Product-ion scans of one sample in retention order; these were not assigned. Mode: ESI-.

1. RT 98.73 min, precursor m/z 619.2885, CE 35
223.076 4
241.070 25
259.256 12
303.272 100
315.161 41
333.171 4
439.268 38

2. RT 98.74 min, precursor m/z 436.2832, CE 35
139.925 3
152.960 2
196.066 100
393.330 7

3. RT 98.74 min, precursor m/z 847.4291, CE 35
555.380 47
599.348 100
712.411 15
785.379 2
786.694 2
787.370 3
803.297 4
829.380 16

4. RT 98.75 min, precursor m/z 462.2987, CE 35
196.115 5
402.345 4
403.336 100
404.432 7
419.919 2
421.468 3
446.427 7
447.338 14
448.262 5
449.397 5

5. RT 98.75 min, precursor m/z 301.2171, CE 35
177.071 4
203.130 9
257.296 100
283.291 14
283.982 2

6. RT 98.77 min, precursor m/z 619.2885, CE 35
205.202 2
223.062 3
241.005 25
259.226 12
303.366 100
315.175 44
333.156 3
439.216 52

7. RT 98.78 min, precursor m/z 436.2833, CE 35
140.014 4
195.969 100
393.466 12
418.381 3

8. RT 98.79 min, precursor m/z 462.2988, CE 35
140.023 5
196.047 3
402.428 6
403.380 100
404.436 11
420.441 5
421.494 6
445.483 4
446.496 5
447.486 12
448.390 6
449.425 7

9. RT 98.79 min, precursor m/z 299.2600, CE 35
140.964 3
185.011 6
203.250 5
227.171 5
239.165 6
242.183 3
253.168 48
263.263 22
279.281 2
280.217 4
281.257 100
283.192 10
284.196 2

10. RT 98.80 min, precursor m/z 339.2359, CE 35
182.992 5
271.306 3
293.295 3
295.176 3
321.227 100
323.311 10

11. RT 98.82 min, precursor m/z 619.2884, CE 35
223.089 4
241.045 21
259.258 9
303.325 100
315.130 38
439.305 42
457.091 2

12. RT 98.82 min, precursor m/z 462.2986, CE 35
139.933 5
152.961 2
160.872 6
196.074 100
197.060 3
208.963 4
265.256 24
394.299 2
401.263 90
402.302 3
417.432 5
418.410 11
419.379 5
426.286 6
445.257 18
446.110 3
447.335 43

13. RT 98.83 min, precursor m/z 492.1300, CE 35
295.317 3
448.251 3
454.199 40
455.459 33
456.333 100
457.227 2
473.310 4
474.527 3
475.408 4

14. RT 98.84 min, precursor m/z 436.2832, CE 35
139.902 4
152.981 3
195.970 100
197.086 7
239.281 13
240.305 3
393.350 10
394.468 3
419.323 2

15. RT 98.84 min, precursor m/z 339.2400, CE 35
183.074 8
183.956 2
295.298 8
303.210 2
321.218 100
323.279 10

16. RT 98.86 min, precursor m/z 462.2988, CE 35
139.934 11
196.069 77
223.997 2
265.190 7
377.186 3
401.396 100
417.410 7
419.474 6
441.476 2
443.219 6
445.328 14
447.256 33

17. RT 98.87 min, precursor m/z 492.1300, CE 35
454.218 53
455.346 11
456.227 100
457.272 2
473.370 4
475.457 2

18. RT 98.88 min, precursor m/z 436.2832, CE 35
140.001 4
152.911 3
196.071 100
196.972 6
239.290 10
393.279 15
394.408 3
418.769 2
419.506 3

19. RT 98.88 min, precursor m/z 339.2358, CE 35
183.010 13
265.212 4
285.203 2
294.838 4
321.279 100
322.038 3
323.368 13

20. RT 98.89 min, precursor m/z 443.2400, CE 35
179.037 8
313.376 8
335.102 5
353.365 14
371.210 10
375.181 5
383.022 5
385.473 16
387.477 100
388.475 16
389.299 31
391.409 7
399.400 11
407.369 11
408.084 5
412.384 7
424.438 18
425.306 21

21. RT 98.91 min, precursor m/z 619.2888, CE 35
222.996 7
241.024 35
259.284 10
303.312 100
304.300 26
315.117 51
316.236 5
333.236 5
439.202 51
440.273 11
603.033 2

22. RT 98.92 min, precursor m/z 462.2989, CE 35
139.954 9
153.011 2
196.041 100
208.898 4
265.235 28
389.173 2
401.328 98
418.290 17
419.144 7
426.218 5
443.370 4
444.497 4
445.528 13
447.335 38

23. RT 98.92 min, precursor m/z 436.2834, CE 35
140.037 4
153.006 3
195.959 100
197.000 7
239.222 12
240.285 4
393.276 8
419.447 3

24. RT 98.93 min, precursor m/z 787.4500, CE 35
441.020 4
454.246 7
456.098 100
457.172 27
748.350 3
749.383 2
750.474 10
751.670 7

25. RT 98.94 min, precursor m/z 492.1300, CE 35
203.117 5
243.129 10
278.837 4
343.655 8
454.209 93
455.721 24
456.395 100
457.376 19
473.181 6
474.011 4
474.742 8

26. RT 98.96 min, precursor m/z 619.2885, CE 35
223.078 5
241.096 27
242.058 3
259.279 9
260.278 3
303.289 100
315.105 45
316.086 4
333.250 3
439.267 51
440.381 10

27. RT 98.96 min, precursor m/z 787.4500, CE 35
441.096 2
454.349 13
455.482 18
456.220 100
457.259 38
748.681 3
749.710 5
750.490 8
751.601 7

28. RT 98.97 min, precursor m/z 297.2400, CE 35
183.020 59
184.002 12
233.046 3
239.220 2
251.261 2
253.308 100
261.902 3
279.285 42

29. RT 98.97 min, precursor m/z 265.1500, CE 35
96.870 100
183.127 5
203.069 2
244.966 2
247.290 6

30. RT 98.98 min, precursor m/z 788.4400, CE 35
276.901 3
417.223 5
443.257 2
452.413 3
454.134 6
456.158 100
457.254 90
458.227 68
459.449 3
619.512 3
704.736 4
744.148 6
749.562 10
750.756 7
751.942 20
752.671 18
770.188 6
774.912 2

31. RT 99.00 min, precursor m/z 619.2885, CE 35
223.108 5
241.022 32
259.240 16
303.297 100
304.311 20
315.072 47
316.179 4
333.143 2
439.262 59
440.254 11

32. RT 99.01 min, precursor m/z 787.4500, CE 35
454.380 14
455.658 24
456.301 100
457.313 47
748.416 3
749.447 7
750.450 10
751.532 8
768.929 6

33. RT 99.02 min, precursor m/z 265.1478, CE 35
96.866 100
197.070 2
237.124 5
247.054 9

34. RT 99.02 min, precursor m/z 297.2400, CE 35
182.994 51
183.950 9
225.280 8
226.123 4
253.270 100
279.204 44

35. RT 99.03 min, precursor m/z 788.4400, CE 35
442.422 18
454.134 2
455.497 32
456.313 86
457.281 100
458.278 87
483.860 2
497.651 5
500.354 3
595.481 3
734.927 5
741.583 8
744.890 2
749.427 11
750.460 23
751.991 27
761.176 3
771.858 4

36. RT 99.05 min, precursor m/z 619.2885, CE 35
241.085 37
241.961 5
259.267 8
260.301 6
303.306 64
304.366 100
305.253 17
315.122 43
316.056 16
317.127 8
439.322 23
440.293 58
441.227 12
458.284 4
565.234 4
575.240 7
577.485 9
603.532 5

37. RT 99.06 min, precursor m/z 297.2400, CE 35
182.996 61
184.023 7
197.098 3
225.253 15
233.297 4
239.172 2
253.250 100
279.224 56

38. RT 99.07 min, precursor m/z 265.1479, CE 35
79.890 17
93.046 13
111.055 8
152.941 9
171.027 5
182.791 9
207.128 23
208.986 6
223.097 36
225.027 9
228.872 6
237.207 26
246.083 8
246.948 100
254.145 6

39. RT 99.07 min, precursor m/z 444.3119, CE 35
163.007 10
179.996 100
338.228 7
354.381 2
381.352 3
387.362 20
388.369 2
389.431 4
400.456 45
401.352 9
425.501 5
426.461 5
427.428 3
429.339 3

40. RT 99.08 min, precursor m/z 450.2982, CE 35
139.894 15
195.983 81
210.174 11
250.262 3
253.155 16
283.177 3
375.348 7
388.421 3
389.438 100
392.242 4
405.351 10
406.108 3
407.305 4
408.348 3
412.349 3
413.419 6
432.462 7
433.434 12

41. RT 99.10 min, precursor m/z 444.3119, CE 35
162.991 12
180.083 100
338.268 8
354.342 3
387.401 18
389.473 6
400.455 44
401.487 2
425.485 4
427.138 6

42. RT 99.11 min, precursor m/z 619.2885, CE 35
241.096 35
242.038 10
243.105 3
303.246 57
304.271 100
305.300 7
315.142 32
316.167 22
317.184 4
439.277 16
440.322 51
441.313 13
575.447 3
583.510 3
603.567 7

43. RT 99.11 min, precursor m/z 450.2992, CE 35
139.981 6
196.017 97
202.876 3
209.986 13
253.292 34
254.306 6
363.423 3
374.393 4
375.213 12
382.280 6
389.405 100
392.461 4
404.136 3
405.413 8
406.261 6
414.405 9
431.270 4
432.453 13

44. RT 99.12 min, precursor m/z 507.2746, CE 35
209.246 3
241.231 4
247.238 57
259.105 75
285.146 3
336.206 4
355.304 16
356.272 18
357.355 100
358.270 5
371.202 3
449.456 13
463.184 9
469.303 6
471.206 12
472.303 3
476.943 3
489.383 51

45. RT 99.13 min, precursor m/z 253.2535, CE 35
124.896 4
141.137 2
155.204 4
165.018 3
197.234 12
206.980 2
209.155 20
215.020 4
216.974 2
235.255 38
237.282 100
238.127 6

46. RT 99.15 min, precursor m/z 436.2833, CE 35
139.954 6
152.932 4
196.069 100
239.260 12
393.413 7
417.485 3

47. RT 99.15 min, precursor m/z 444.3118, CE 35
163.038 11
180.089 100
294.195 2
338.331 10
387.393 10
388.717 5
389.369 4
400.402 40

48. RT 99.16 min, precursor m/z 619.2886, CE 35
205.170 2
241.052 32
242.050 9
243.036 3
260.216 14
302.329 2
303.239 53
304.297 100
305.301 7
315.129 38
316.026 19
317.188 6
439.360 13
440.359 55
441.375 3
575.282 2
577.401 4
603.239 6

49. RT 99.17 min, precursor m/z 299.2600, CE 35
143.001 5
171.065 4
184.996 6
211.090 3
225.004 6
227.277 3
263.274 9
281.201 100
281.984 3
283.199 7
284.046 3

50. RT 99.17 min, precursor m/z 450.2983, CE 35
139.915 24
195.963 100
196.822 3
210.023 20
253.309 28
321.175 3
375.256 9
378.439 4
382.413 7
389.352 74
392.313 7
406.391 7
407.373 10
412.351 5
414.352 3
421.454 10
431.364 8
433.513 12

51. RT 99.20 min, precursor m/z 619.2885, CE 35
205.242 2
223.026 3
241.065 26
259.210 12
303.332 100
315.077 40
333.152 2
439.335 52

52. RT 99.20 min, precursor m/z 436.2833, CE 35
139.944 4
152.885 4
195.985 100
239.271 15
393.346 9
417.265 3

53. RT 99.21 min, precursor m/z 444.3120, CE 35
162.907 14
180.007 100
181.120 10
292.322 8
338.407 8
400.418 31
427.425 3

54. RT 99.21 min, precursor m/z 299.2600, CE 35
169.110 3
170.907 3
185.114 5
253.227 39
263.196 17
279.152 7
280.021 3
281.325 100
282.253 7
283.256 8
284.110 3

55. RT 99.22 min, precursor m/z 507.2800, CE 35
202.765 3
245.288 4
247.102 27
259.208 41
260.103 5
285.251 2
355.418 14
356.199 13
357.320 100
358.299 5
380.264 3
449.391 3
463.130 12
470.244 4
471.230 8
472.215 8
489.377 37
491.495 2

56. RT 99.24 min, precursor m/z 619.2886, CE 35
223.064 5
241.058 29
303.258 100
315.057 44
439.287 54
457.338 2

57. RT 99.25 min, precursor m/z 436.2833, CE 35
140.026 4
153.051 2
195.962 100
239.223 12
393.403 6

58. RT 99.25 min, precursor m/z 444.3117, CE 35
163.060 11
180.055 100
181.053 9
292.297 7
320.340 2
338.375 10
339.360 4
400.408 35
401.405 14

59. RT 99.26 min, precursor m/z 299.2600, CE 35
185.152 12
199.154 6
211.200 4
241.138 6
255.229 23
256.054 2
263.206 25
279.265 2
281.200 100
281.802 3
283.112 10

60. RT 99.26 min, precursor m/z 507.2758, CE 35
175.210 2
245.213 3
247.175 35
259.113 15
347.415 2
355.258 12
356.344 15
357.303 100
358.361 4
463.452 5
471.153 2
489.350 23
490.236 2

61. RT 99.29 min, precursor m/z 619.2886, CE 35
223.027 4
241.029 22
259.242 10
303.369 100
315.089 41
333.122 6
439.301 48
457.361 2

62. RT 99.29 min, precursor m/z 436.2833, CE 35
139.944 4
152.985 3
195.962 100
197.084 6
239.292 12
375.322 2
393.378 20
419.419 4

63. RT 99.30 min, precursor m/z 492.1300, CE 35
454.226 42
455.256 29
456.246 100
457.169 3
473.370 2
475.438 5

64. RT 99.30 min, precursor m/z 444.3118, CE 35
162.988 13
180.012 100
181.072 10
338.362 9
400.389 33
401.399 11

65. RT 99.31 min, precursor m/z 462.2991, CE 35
140.029 9
196.083 100
208.891 5
265.330 23
357.917 2
373.303 3
401.406 89
406.489 2
416.081 3
418.451 54
419.463 7
431.408 3
445.407 15
447.317 46

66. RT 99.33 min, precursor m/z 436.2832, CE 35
140.034 7
152.994 2
196.003 100
197.057 6
240.252 3
375.256 3
393.387 21
419.341 5

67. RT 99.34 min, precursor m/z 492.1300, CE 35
454.227 41
455.179 14
456.196 100
457.299 3
473.478 3
474.349 2
475.334 3

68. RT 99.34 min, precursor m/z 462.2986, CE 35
139.975 7
152.998 5
193.854 2
195.965 100
208.894 6
211.161 3
244.176 3
336.258 3
401.314 95
402.349 3
418.501 71
426.306 5
434.074 3
443.481 6
444.459 6
445.420 44
447.210 77
447.816 3

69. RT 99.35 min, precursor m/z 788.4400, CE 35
303.163 3
345.250 6
431.401 6
441.259 11
442.323 4
443.172 3
454.288 3
456.401 100
457.175 85
458.203 77
469.881 3
485.411 5
727.775 3
749.341 9
750.550 20
751.629 10
752.443 12
770.415 3

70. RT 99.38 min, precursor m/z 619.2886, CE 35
222.961 3
241.021 32
260.298 2
303.291 100
315.090 53
316.181 3
332.989 3
439.297 47
440.293 11

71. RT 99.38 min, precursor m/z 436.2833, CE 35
139.948 7
152.961 2
195.942 100
197.049 7
239.241 14
240.258 4
393.364 22
394.292 3
419.463 5

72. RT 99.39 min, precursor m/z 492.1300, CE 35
454.193 46
455.329 13
456.210 100

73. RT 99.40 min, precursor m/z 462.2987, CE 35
139.951 3
196.080 100
209.092 2
368.286 2
377.787 3
401.288 75
417.361 2
418.497 65
424.417 3
426.295 9
443.447 3
444.248 4
445.482 35
446.367 4
447.338 66

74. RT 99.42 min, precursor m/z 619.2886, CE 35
223.012 4
240.993 29
242.004 3
259.245 11
303.272 100
304.348 26
315.129 49
316.092 5
333.155 3
439.258 54
440.247 9
457.264 3

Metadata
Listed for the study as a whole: food metagenome, blank sample
Acquired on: LTQ-FT (Thermo Fisher Scientific)
Sample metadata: food: Pork sausage Vienna; organism: food metagenome
Dataset: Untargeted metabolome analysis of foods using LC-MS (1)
